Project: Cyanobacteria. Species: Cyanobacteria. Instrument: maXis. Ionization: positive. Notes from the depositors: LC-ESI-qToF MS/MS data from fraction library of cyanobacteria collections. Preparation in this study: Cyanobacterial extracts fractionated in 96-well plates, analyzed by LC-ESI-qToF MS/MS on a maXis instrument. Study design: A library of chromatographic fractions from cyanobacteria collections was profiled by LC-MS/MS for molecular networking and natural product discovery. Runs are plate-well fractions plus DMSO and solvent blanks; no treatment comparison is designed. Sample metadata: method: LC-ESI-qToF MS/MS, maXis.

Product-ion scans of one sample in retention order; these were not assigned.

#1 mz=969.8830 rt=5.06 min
665.4083; 200
659.3799; 113
641.3812; 237
623.3707; 126
561.3203; 114
543.2979; 159
503.2581; 118
434.2130; 116
423.2020; 124
407.1775; 222
368.1779; 130
367.1773; 190
355.1847; 411
351.1783; 114
350.1667; 224
349.1676; 1000
347.1533; 153
337.1815; 121
333.1605; 124
332.1605; 217
331.1579; 939
313.1450; 126
309.1394; 380
307.1169; 246
303.1237; 188
297.1307; 201
291.1255; 446
279.1253; 142
269.1080; 153
261.1160; 146
251.0894; 232
247.0726; 116
241.0740; 137
235.0993; 111
229.0803; 169
223.0599; 163

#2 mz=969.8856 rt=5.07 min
665.3926; 267
664.3813; 109
659.3864; 163
657.3921; 113
643.3699; 93
641.3708; 119
583.3312; 119
544.3049; 125
543.2902; 206
515.2640; 92
503.2687; 115
463.2325; 151
368.1818; 118
367.1785; 296
355.1824; 199
353.1657; 89
350.1750; 227
349.1687; 1000
347.1503; 162
337.1751; 123
334.1819; 90
333.1690; 97
333.1456; 96
332.1602; 227
331.1598; 791
313.1850; 91
310.1431; 113
309.1385; 208
292.1302; 140
291.1263; 298
269.1074; 117
251.0958; 117
241.1105; 86
237.0764; 97
229.0756; 140
211.0629; 172

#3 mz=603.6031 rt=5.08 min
585.4184; 164
569.4226; 146
551.4012; 125
487.3083; 102
463.3086; 134
423.3035; 123
389.2897; 108
367.1803; 206
353.2627; 140
333.2041; 225
315.1913; 240
309.2182; 129
307.1232; 130
301.2433; 104
293.2544; 146
293.2139; 100
292.1994; 147
291.1917; 811
277.2126; 159
276.2054; 282
275.2002; 1000
263.1551; 100
257.1897; 123
247.1366; 106
239.1855; 144
221.1524; 242
213.1595; 182
213.1188; 115
204.1897; 100
193.1147; 106
179.1474; 102
163.1514; 100
159.0954; 112
157.0965; 146
131.0801; 106
121.0981; 102

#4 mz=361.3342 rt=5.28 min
359.2159; 1000
359.1700; 250
353.6535; 190
346.2430; 195
343.2506; 231
342.2376; 195
342.2118; 213
321.0398; 231
319.1994; 236
313.2200; 195
301.2341; 190
285.2121; 245
284.1010; 213
283.0824; 222
275.1579; 185
265.1997; 176
258.8422; 190
241.1831; 176
233.1917; 208
225.0394; 199
213.1337; 222
212.0343; 199
201.0886; 208
191.0706; 208
182.1158; 176
181.0995; 213
161.1195; 195
159.1154; 208
158.9273; 176
155.0879; 171
149.1107; 190
149.0197; 195
135.0788; 176
128.0638; 236
117.0703; 213
45.9958; 190

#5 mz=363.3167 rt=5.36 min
361.3134; 125
361.2343; 1000
361.1433; 95
359.1589; 119
352.1535; 178
347.8356; 142
345.2466; 113
345.1575; 119
326.2073; 107
326.1821; 122
325.1875; 116
320.8962; 134
319.2836; 122
311.2046; 110
305.1445; 116
294.1571; 160
287.0050; 119
286.3144; 107
283.1350; 154
275.0811; 131
260.1651; 134
244.9544; 116
235.1304; 122
225.1312; 145
223.0701; 125
220.0611; 119
195.1148; 163
184.1183; 151
175.1430; 160
171.9896; 122
165.9892; 131
161.0584; 131
159.1174; 172
159.0396; 178
136.9906; 110
106.8595; 154

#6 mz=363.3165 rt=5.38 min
363.3136; 107
361.2358; 1000
361.1456; 316
344.2234; 102
343.1906; 178
330.2917; 112
327.1424; 104
323.1278; 102
320.9890; 102
307.1883; 120
302.2010; 104
298.1196; 109
284.2042; 109
283.1653; 107
265.1407; 115
251.0361; 145
246.1486; 117
243.0865; 104
238.0133; 112
227.0280; 112
221.1546; 115
219.0499; 127
209.1434; 137
185.0485; 127
175.0720; 102
171.1192; 102
153.0722; 104
151.0334; 112
143.0814; 145
140.9144; 122
139.0288; 107
136.1164; 117
131.0801; 104
120.0618; 160
105.0715; 132
99.0282; 102

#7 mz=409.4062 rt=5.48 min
407.2289; 1000
401.2245; 827
391.2462; 613
389.1570; 627
379.2086; 600
362.2064; 560
347.1976; 640
343.1540; 653
341.2286; 627
323.1599; 746
306.1219; 667
293.2305; 760
293.2037; 546
290.6977; 733
284.1571; 573
283.0931; 680
281.1814; 613
280.1832; 813
277.2137; 560
271.0862; 546
270.1520; 546
255.1096; 600
237.1790; 546
224.0995; 600
218.9998; 613
207.2085; 653
200.0960; 587
199.0448; 627
195.1015; 600
192.0641; 680
183.0858; 667
163.0187; 587
154.9982; 587
140.1454; 573
129.1102; 707
101.0700; 707

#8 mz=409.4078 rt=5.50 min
407.2708; 378
407.1873; 613
390.2473; 723
389.1591; 387
388.1490; 496
375.1976; 361
372.1553; 344
371.1656; 538
370.1528; 991
363.2087; 588
354.1502; 353
353.1362; 647
350.1849; 412
345.1358; 445
333.1907; 437
323.1743; 848
307.1275; 378
290.7045; 403
285.3255; 429
257.1093; 370
257.0200; 361
248.1692; 445
237.1792; 1000
235.2128; 361
229.0109; 378
199.1740; 336
196.1073; 412
195.0991; 765
193.0885; 370
184.0698; 395
177.0202; 344
160.0877; 353
146.1151; 353
142.9792; 336
141.0726; 336
99.0796; 412

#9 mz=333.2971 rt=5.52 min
331.7286; 44
327.1826; 130
317.2146; 68
313.1847; 136
299.2102; 64
299.1096; 47
295.9590; 44
295.2154; 49
294.2086; 288
293.2100; 1000
291.2033; 43
290.2043; 44
277.2368; 53
267.0977; 46
265.1373; 42
258.2765; 41
243.8066; 48
242.1194; 49
236.2079; 50
235.1268; 53
232.1045; 62
226.2250; 41
223.0968; 47
207.2038; 45
201.0466; 47
190.0427; 43
182.1501; 45
179.1789; 49
173.1056; 58
165.0560; 76
161.0962; 46
153.0869; 50
136.0513; 44
121.0974; 43
106.0711; 47
97.0757; 46

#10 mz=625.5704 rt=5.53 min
579.3905; 72
490.2959; 51
444.2675; 48
373.1688; 101
359.2110; 66
358.2037; 222
357.2039; 1000
344.7033; 47
341.2085; 44
340.1982; 51
339.1953; 212
327.1824; 119
324.2122; 68
311.1542; 43
310.1783; 59
309.2000; 50
295.2167; 43
294.2125; 99
293.2577; 44
293.2098; 304
285.0465; 44
271.1353; 43
240.1390; 41
232.1036; 58
231.0985; 315
225.1252; 43
208.0657; 45
197.1935; 41
192.0944; 44
192.0640; 70
191.0678; 147
187.0335; 45
173.0900; 44
163.1737; 43
147.8422; 51
128.9091; 45

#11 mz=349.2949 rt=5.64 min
347.2180; 1000
316.6645; 273
315.2392; 227
305.2307; 238
293.2108; 325
288.9491; 331
279.9427; 273
279.0978; 209
259.1769; 227
257.1150; 273
246.2228; 209
245.2029; 285
235.1296; 198
227.0813; 227
223.0784; 296
218.1667; 221
213.1586; 233
213.0425; 203
211.0318; 215
207.1272; 325
203.8790; 244
195.1310; 203
165.0442; 302
163.0107; 203
161.1312; 314
145.0981; 296
133.0622; 209
105.0716; 314

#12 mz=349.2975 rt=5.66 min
347.2180; 1000
347.1494; 145
345.3158; 194
345.2126; 184
334.2586; 170
334.2004; 145
333.2394; 156
325.8582; 148
322.0050; 205
317.2101; 141
305.1439; 134
293.1979; 170
292.2358; 141
279.0281; 141
253.2154; 170
242.2150; 170
235.1336; 170
232.8473; 148
223.1736; 127
221.1304; 131
211.1533; 127
205.2052; 212
199.1005; 138
199.0668; 124
195.0810; 166
191.0695; 163
171.1084; 131
160.1352; 156
153.0742; 138
145.1016; 201
129.0896; 141
119.0847; 156
97.0128; 152

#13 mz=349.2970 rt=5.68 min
347.2264; 1000
333.1787; 217
330.0302; 326
325.1506; 255
293.2023; 255
291.1990; 228
283.1944; 288
281.1023; 217
280.0991; 223
270.1492; 310
269.1201; 299
266.0476; 239
265.2402; 239
263.1671; 217
261.0862; 223
259.1319; 255
257.1148; 212
252.0956; 250
243.1167; 255
242.0166; 217
223.1050; 255
219.1316; 239
219.0845; 228
212.0561; 217
206.1637; 283
197.1371; 299
167.0824; 223
152.0984; 337
150.1294; 266
143.0856; 245
137.0670; 288
135.0802; 239
119.0867; 293
111.0438; 239
105.0650; 245
104.9977; 261

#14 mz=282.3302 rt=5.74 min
280.2335; 132
279.1913; 84
265.1565; 93
249.1510; 96
236.2031; 253
235.2041; 1000
233.0825; 88
225.1638; 84
220.1730; 105
219.1998; 88
218.2034; 84
217.1934; 391
217.1397; 96
207.2118; 378
191.1798; 148
181.1657; 99
180.1883; 94
179.1807; 300
178.1687; 93
175.1458; 130
169.1210; 91
165.1667; 99
161.1354; 96
158.1325; 105
157.1196; 118
149.1305; 150
147.1180; 110
138.1356; 155
137.1318; 99
127.0774; 84
125.0883; 84
123.1177; 241
123.0814; 177
113.0956; 116
111.1161; 115
95.0827; 228

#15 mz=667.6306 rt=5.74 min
609.4064; 111
555.3755; 72
537.3630; 79
431.2831; 75
370.2037; 73
365.2057; 70
361.0956; 72
359.2158; 118
358.2060; 103
357.2018; 510
355.1463; 70
353.2218; 90
351.1887; 225
350.2028; 451
349.1983; 1000
348.6522; 99
341.2173; 70
339.2513; 153
336.7481; 81
335.2181; 174
333.1723; 178
321.1437; 79
313.1541; 70
312.1491; 81
311.1544; 115
310.1171; 79
293.1314; 100
289.2006; 73
285.1673; 85
283.1548; 84
280.1596; 76
229.0920; 70
228.1154; 76
206.1271; 75
159.0445; 88
151.0393; 72

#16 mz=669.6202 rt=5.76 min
609.4103; 112
538.3991; 73
419.7345; 75
404.2033; 75
361.2284; 111
360.2198; 150
359.2149; 332
358.2037; 219
357.2017; 1000
355.2157; 95
351.2462; 111
351.1813; 220
349.1974; 85
343.2312; 75
341.1775; 73
339.3048; 81
339.2493; 537
339.1906; 158
336.2295; 98
335.2184; 317
333.1712; 79
313.1687; 76
311.1609; 203
299.1594; 89
290.1781; 70
289.1830; 114
270.1538; 88
265.1407; 89
253.1274; 85
247.1369; 72
231.1114; 72
221.0540; 73
187.0648; 96
151.0308; 111
126.0896; 88
116.9946; 73

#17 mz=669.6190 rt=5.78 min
610.4010; 78
609.3716; 50
525.0247; 51
375.2704; 58
361.2337; 103
360.2290; 112
359.2193; 469
358.2034; 399
357.2008; 1000
351.1825; 181
345.1834; 57
342.2060; 50
340.2697; 67
339.2548; 321
339.1898; 113
335.2160; 311
333.2267; 60
333.1672; 112
314.1760; 50
313.1733; 128
312.1673; 109
311.1578; 258
305.2112; 57
303.7937; 51
291.1989; 50
289.1759; 113
275.1072; 51
270.1553; 78
264.2048; 50
247.1261; 49
241.1069; 56
227.1207; 50
216.1060; 53
151.0376; 84
145.0230; 50
103.9810; 53

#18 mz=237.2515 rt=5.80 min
235.1996; 229
219.1723; 758
206.0984; 237
201.1630; 1000
199.0248; 221
196.9308; 204
195.1380; 391
193.1648; 283
191.1801; 304
186.0969; 217
177.0093; 208
176.0972; 204
174.1435; 212
173.1288; 304
163.1150; 267
162.1229; 262
161.1415; 450
159.1178; 350
155.1045; 375
149.0954; 229
137.0990; 329
136.1161; 200
135.1165; 525
133.0996; 212
131.1095; 208
126.9914; 229
121.1008; 346
117.8957; 208
117.0719; 242
115.0804; 221
110.1024; 233
109.1002; 775
107.0813; 225
104.0317; 212
95.0851; 546
91.0536; 233

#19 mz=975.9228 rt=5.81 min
669.4277; 210
667.4225; 107
665.4306; 89
664.4143; 649
663.4114; 1000
645.4092; 89
617.3906; 105
587.3796; 191
563.3146; 92
548.3300; 86
505.2790; 95
493.2823; 90
373.1917; 86
372.1700; 87
370.1840; 110
369.1917; 313
367.1843; 102
357.2007; 703
352.1870; 160
351.1844; 917
350.1805; 84
334.1728; 249
333.2765; 92
333.1725; 670
323.1451; 86
317.1748; 105
314.0783; 84
312.1467; 99
312.0857; 86
311.1508; 562
294.1460; 145
293.1433; 646
279.1259; 134
269.1433; 99
229.0786; 92
181.1281; 89

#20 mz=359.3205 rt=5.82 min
357.2018; 238
342.2100; 184
341.2050; 381
340.1896; 174
339.1970; 188
317.1648; 142
314.2623; 132
314.1772; 214
313.1765; 1000
312.1717; 140
311.1606; 262
306.2578; 140
302.1526; 190
301.1790; 147
299.1667; 165
289.1833; 140
284.2142; 182
283.2041; 113
283.1433; 117
275.1967; 151
273.1442; 159
272.1792; 322
270.1549; 157
259.1306; 157
254.1604; 147
237.9795; 119
221.1102; 174
203.1044; 178
202.1248; 167
201.0513; 109
195.0426; 123
193.0815; 165
191.0749; 295
190.0966; 214
153.0496; 180
151.0358; 176

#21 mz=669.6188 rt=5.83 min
397.1579; 76
379.2166; 40
375.1784; 60
361.2280; 82
360.2235; 225
360.1741; 47
359.2185; 839
358.2042; 116
357.2003; 1000
341.2074; 57
339.1841; 82
337.2234; 57
336.2207; 76
335.2171; 415
314.1757; 64
313.1784; 120
312.1525; 85
311.1610; 371
301.1884; 40
299.1554; 47
289.1763; 95
277.2303; 57
273.1418; 63
270.1588; 43
259.1358; 66
253.1495; 42
242.1320; 51
237.1258; 39
237.0811; 39
215.0312; 40
176.1187; 47
159.0382; 44
151.0309; 57
147.0873; 45
118.0061; 40
58.9665; 50

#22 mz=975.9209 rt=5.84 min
669.4246; 218
667.3936; 278
665.4164; 136
664.4275; 452
663.4207; 728
646.4070; 123
628.3823; 144
627.4089; 140
593.3769; 128
587.3746; 134
547.3343; 151
476.2777; 125
370.1942; 157
369.1950; 153
367.1890; 149
357.2012; 408
353.1819; 140
352.1851; 195
351.1849; 1000
349.1793; 174
335.1879; 215
334.1740; 236
333.1727; 519
323.1503; 138
315.1527; 184
313.1522; 176
311.1531; 686
299.1534; 167
295.1423; 138
293.1425; 701
290.1451; 161
270.1519; 234
269.1074; 169
265.1027; 140
251.1338; 115
213.0896; 117

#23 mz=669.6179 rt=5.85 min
361.2354; 53
360.2225; 280
359.2177; 1000
358.1950; 143
357.2007; 483
357.0734; 28
356.1303; 26
351.1753; 52
341.2116; 54
339.1904; 69
336.2207; 77
335.2173; 258
314.1783; 31
313.1774; 96
312.1649; 40
311.1567; 76
303.2328; 27
289.1787; 71
287.1517; 28
285.1820; 29
277.0915; 36
273.1400; 33
272.1699; 45
271.1641; 39
270.1551; 38
257.1128; 26
247.1738; 28
243.1363; 26
233.1183; 45
229.0851; 36
223.1417; 26
208.1061; 27
200.1244; 27
193.0835; 40
151.0335; 47
124.0161; 29

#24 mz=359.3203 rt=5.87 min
357.2007; 336
342.2129; 280
341.2100; 342
339.1908; 111
330.1807; 156
315.1838; 170
314.1806; 427
313.1768; 1000
312.1682; 182
311.1524; 115
302.1826; 120
299.1670; 164
299.1453; 122
273.1424; 152
272.1736; 378
271.1594; 112
269.1520; 122
261.1435; 208
257.1490; 111
243.1323; 176
240.1590; 146
233.1137; 213
230.1310; 129
229.0811; 236
225.1257; 111
221.1148; 190
204.1094; 261
203.1051; 207
193.0834; 223
191.0680; 175
190.0964; 178
179.0656; 129
163.1105; 118
163.0714; 126
151.0341; 125
150.0645; 170

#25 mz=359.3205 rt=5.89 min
357.2052; 482
344.1571; 173
342.2146; 495
341.2010; 431
339.1982; 323
324.2508; 169
315.1784; 224
314.1815; 332
313.1757; 1000
301.2066; 236
276.1985; 243
273.1459; 425
272.1679; 192
269.1573; 176
261.1422; 374
258.1537; 224
233.1090; 342
230.1221; 252
230.0782; 230
227.1420; 195
201.1320; 230
200.1525; 205
193.0846; 332
191.0602; 294
190.0907; 316
187.8249; 182
179.0688; 179
169.1084; 182
165.1291; 169
151.0347; 297
149.0933; 230
143.0743; 169
135.9818; 214
135.0768; 169
121.0690; 179
105.0736; 166

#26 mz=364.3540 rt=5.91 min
362.3233; 123
362.2404; 1000
361.9474; 105
361.2371; 251
349.2096; 92
336.2122; 130
315.2331; 118
305.2386; 105
300.0362; 118
287.1434; 125
281.1234; 105
271.1486; 105
265.1324; 97
235.1672; 112
212.0801; 89
207.1885; 112
181.1125; 107
173.1450; 95
159.1153; 74
159.0322; 92
153.0279; 153
111.0400; 120

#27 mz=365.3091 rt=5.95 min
363.2488; 1000
363.1797; 146
351.2360; 73
350.2709; 119
349.2185; 88
336.2087; 111
335.1224; 107
315.2227; 104
291.1969; 102
286.3282; 67
286.3013; 83
275.0946; 71
263.0811; 79
255.9878; 84
232.1412; 102
226.9473; 71
224.0789; 79
212.1033; 69
204.1778; 69
201.1559; 86
175.1142; 67
173.1084; 86
157.0937; 88
143.0672; 106
141.0633; 86
137.1188; 84
132.0936; 69
117.0657; 102
113.0916; 92
95.0826; 84

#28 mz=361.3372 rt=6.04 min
359.2182; 1000
359.1096; 115
342.2061; 141
341.2074; 285
330.1847; 202
330.1791; 196
320.2547; 109
316.1942; 105
314.1773; 139
313.1754; 955
312.1790; 133
301.2215; 184
301.1838; 119
287.1604; 283
284.1703; 105
271.1264; 168
269.1872; 156
269.1454; 147
261.1443; 188
255.1571; 123
254.1583; 147
253.1591; 267
240.1574; 127
221.1090; 194
220.1435; 119
207.1025; 107
206.1242; 105
203.1011; 141
201.1555; 152
190.0990; 141
189.0892; 103
179.0677; 172
163.0643; 105
161.0911; 105
158.9558; 105
153.0720; 121

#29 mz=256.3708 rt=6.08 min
243.1260; 1000
242.1497; 707
240.2528; 448
240.0551; 758
239.1896; 655
219.2066; 690
214.9138; 621
214.1149; 776
213.0714; 758
210.0876; 810
209.1427; 827
194.1621; 603
190.0805; 982
177.0196; 621
162.9344; 879
151.1086; 638
150.1246; 621
146.0425; 776
133.0713; 948
113.9645; 896

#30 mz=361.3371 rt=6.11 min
359.2855; 185
359.2166; 611
341.2129; 292
333.1528; 169
327.2127; 169
325.2183; 215
321.1443; 185
311.0873; 181
308.2198; 261
305.2300; 161
285.1528; 173
285.1292; 177
283.2252; 300
265.1976; 181
245.1121; 200
241.1596; 361
232.1065; 200
231.1014; 311
226.9639; 169
222.1428; 181
222.0865; 169
216.1442; 185
215.1383; 1000
207.1101; 181
199.1534; 219
192.1015; 196
190.1058; 581
189.0912; 177
177.1226; 173
163.0739; 173
147.1142; 211
145.0581; 161
140.1494; 169
139.0797; 219
136.0507; 161
95.0782; 181

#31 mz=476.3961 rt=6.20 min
474.3348; 400
473.3653; 390
473.2775; 409
473.2444; 381
461.2523; 419
442.2318; 400
441.2616; 400
427.7167; 514
417.7760; 457
417.2486; 552
416.2416; 1000
409.2994; 419
397.2014; 409
388.1412; 419
364.1916; 486
362.2198; 533
317.1931; 543
311.1590; 371
301.2297; 467
280.1066; 371
276.1216; 552
275.2004; 419
241.1576; 371
222.1350; 438
221.1486; 409
213.1331; 381
182.9351; 438
179.0990; 419
177.1155; 476
168.0901; 400
163.1102; 419
144.0732; 438
141.0584; 476
137.0628; 428
135.0761; 495
111.0295; 419

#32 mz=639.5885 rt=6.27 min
636.8458; 183
615.3443; 161
554.3144; 205
553.2923; 231
534.1702; 157
522.6583; 179
518.6903; 168
512.1630; 175
399.9670; 175
363.2544; 216
362.2347; 713
361.2380; 1000
361.1081; 175
341.2037; 183
323.2171; 157
319.2205; 161
311.1105; 198
309.0958; 183
304.2457; 157
303.2401; 179
303.1296; 157
301.1751; 201
301.1393; 650
287.1203; 157
278.1095; 175
278.0564; 175
273.1118; 183
265.1898; 183
253.1278; 168
243.1738; 201
214.1106; 183
183.1158; 194
177.1344; 153
175.1539; 239
155.0382; 168
107.0511; 164

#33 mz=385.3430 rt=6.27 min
383.2167; 434
366.2228; 246
361.6906; 257
359.1861; 348
342.1194; 257
339.1944; 417
327.1898; 251
285.1077; 291
282.2859; 286
276.0395; 297
275.1924; 446
271.1032; 263
258.1989; 274
258.1222; 297
253.1586; 680
246.1186; 309
244.1397; 291
242.1912; 274
239.1816; 234
228.1511; 240
217.0839; 1000
216.1154; 234
213.1539; 280
209.1438; 297
209.0776; 240
177.0523; 274
168.0595; 257
163.1131; 291
153.0503; 268
147.1200; 274
145.1214; 268
145.0998; 234
137.0607; 263
129.0133; 234
128.9636; 240
107.0470; 274

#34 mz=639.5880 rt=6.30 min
637.3633; 141
561.3956; 168
554.2964; 175
553.2860; 138
459.3403; 141
392.2053; 148
365.1265; 154
364.2412; 138
363.2600; 201
362.2400; 319
362.1860; 134
361.2885; 151
361.2329; 1000
359.1909; 171
351.2396; 165
341.2096; 235
340.1603; 158
325.2255; 144
320.2375; 138
302.1462; 225
301.1380; 168
279.0954; 158
276.1218; 148
259.1177; 134
258.1219; 165
246.1206; 178
241.1177; 225
236.1355; 144
235.1220; 141
221.1162; 148
207.8822; 178
186.0865; 134
128.1490; 148
123.1181; 134
95.0845; 165
90.9798; 151

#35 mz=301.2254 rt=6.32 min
283.1891; 399
267.1688; 350
265.1757; 333
259.1354; 447
258.0540; 350
251.1932; 415
245.0722; 902
241.1633; 407
239.0976; 366
239.0730; 399
236.9120; 350
225.1636; 382
220.1404; 325
213.8129; 399
207.1379; 325
201.1245; 342
187.1433; 325
181.1235; 1000
179.1057; 415
175.1399; 358
173.1314; 651
169.1956; 407
161.1354; 455
147.0832; 342
145.1007; 716
136.1184; 333
135.1151; 390
131.0859; 586
123.0846; 480
122.0449; 447
117.0697; 350
107.0733; 366
105.0733; 333
100.0343; 390
95.0882; 358
91.0517; 399

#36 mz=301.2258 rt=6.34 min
299.2485; 597
285.2278; 611
282.1677; 736
275.8731; 680
267.1981; 750
263.2288; 597
260.1678; 667
243.1324; 736
243.0084; 569
231.1744; 667
229.1248; 528
217.1219; 611
213.1559; 694
208.8840; 597
205.1225; 569
201.1242; 542
197.1298; 806
190.1548; 555
189.1629; 569
188.1626; 778
187.1405; 583
186.1973; 597
179.1040; 625
173.1279; 680
171.1240; 583
165.1184; 555
159.1171; 722
153.0915; 750
149.1302; 1000
139.1083; 653
137.1440; 764
133.0991; 555
133.0003; 528
131.0889; 555
105.0692; 597
95.0843; 694

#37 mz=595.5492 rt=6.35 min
593.4337; 462
593.3755; 538
584.6354; 474
582.1364; 526
567.2502; 500
550.1647; 462
526.6758; 628
510.2683; 513
504.7671; 885
499.1948; 538
469.2293; 551
461.0377; 487
395.2006; 564
376.2034; 603
343.1824; 500
335.1140; 462
332.1775; 538
322.1728; 564
320.2258; 474
319.2207; 949
306.1457; 538
303.1452; 538
301.1392; 474
297.2538; 462
294.2154; 590
281.0859; 462
271.1282; 538
263.9814; 628
259.1122; 679
258.2841; 526
253.0983; 1000
225.1099; 718
200.1069; 487
186.0914; 808
171.0928; 577
155.0698; 705

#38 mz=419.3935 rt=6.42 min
417.3080; 627
417.1845; 881
417.1333; 661
404.1789; 627
377.1859; 865
375.1688; 779
363.1626; 644
357.1555; 627
354.1424; 796
341.2067; 712
338.2396; 1000
331.1561; 728
317.1928; 830
317.1680; 695
309.2173; 644
293.1383; 678
274.1445; 627
235.1333; 1000
234.1611; 644
226.1293; 779
219.1734; 949
218.1613; 830
209.1317; 610
206.0414; 644
203.0989; 712
199.1373; 915
195.0702; 678
181.0132; 644
180.0454; 593
175.0718; 712
169.0173; 830
155.0712; 814
130.9729; 593
127.0027; 695
123.0362; 678
119.0892; 932

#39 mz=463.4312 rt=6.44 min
461.2390; 518
445.3342; 482
443.3713; 506
443.3001; 624
420.2203; 553
415.8268; 482
405.8576; 447
399.3940; 765
383.1795; 447
378.1896; 1000
377.1831; 447
372.2250; 518
366.0399; 459
363.1923; 494
356.1794; 506
353.2751; 565
343.2464; 518
341.2109; 506
337.7319; 506
337.1567; 659
301.1439; 553
290.1455; 588
277.1877; 506
276.1320; 494
269.0822; 518
255.0179; 600
218.0648; 459
215.0863; 471
172.0708; 530
171.0622; 518
162.0931; 647
161.9259; 482
157.0713; 471
156.0774; 694
127.0411; 636
111.0485; 459

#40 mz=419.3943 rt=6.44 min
417.1566; 443
405.0724; 500
403.2723; 671
400.3369; 572
393.1913; 514
388.7418; 600
385.1996; 728
381.2307; 728
378.0131; 657
377.1895; 629
367.2247; 629
363.2132; 629
359.2350; 643
359.2011; 643
359.1747; 543
359.0427; 686
357.1940; 543
349.1846; 657
345.9426; 528
345.1585; 586
343.2206; 500
339.1998; 686
337.2484; 1000
337.1289; 572
317.1733; 629
293.1288; 586
292.1791; 514
288.2135; 657
285.1647; 743
285.0908; 543
257.1480; 772
225.0510; 586
171.0700; 757
155.0604; 500
149.0473; 743
145.0974; 528
